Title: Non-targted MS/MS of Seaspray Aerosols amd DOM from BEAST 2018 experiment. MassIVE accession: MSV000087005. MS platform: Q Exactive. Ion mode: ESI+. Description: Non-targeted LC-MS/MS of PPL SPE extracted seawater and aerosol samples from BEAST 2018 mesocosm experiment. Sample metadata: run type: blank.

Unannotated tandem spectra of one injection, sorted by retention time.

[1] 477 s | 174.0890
peak|Ion m/z|Int.
1|92.0363|281
2|106.0519|49
3|111.0545|59
4|132.0547|41
5|133.0626|501
6|147.0781|47
7|148.9760|26
8|150.9744|529
9|165.0073|62
10|174.0890|999

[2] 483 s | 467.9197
peak|Ion m/z|Int.
1|90.9761|999
2|158.9631|621
3|226.9502|240

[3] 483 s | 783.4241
peak|Ion m/z|Int.
1|87.0423|20
2|87.0481|46
3|198.9637|18
4|270.9842|109
5|273.1779|64
6|286.9790|19
7|288.9949|29
8|329.0260|169
9|555.2179|540
10|783.4247|999

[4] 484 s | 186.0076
peak|Ion m/z|Int.
1|121.9654|126
2|144.9809|60
3|162.9917|999
4|186.0075|150

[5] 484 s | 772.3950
peak|Ion m/z|Int.
1|90.9761|101
2|158.9631|147
3|226.9502|280
4|227.9539|52
5|228.9539|57
6|362.9236|47
7|396.2119|42
8|438.2244|43
9|636.4205|999
10|704.4061|50
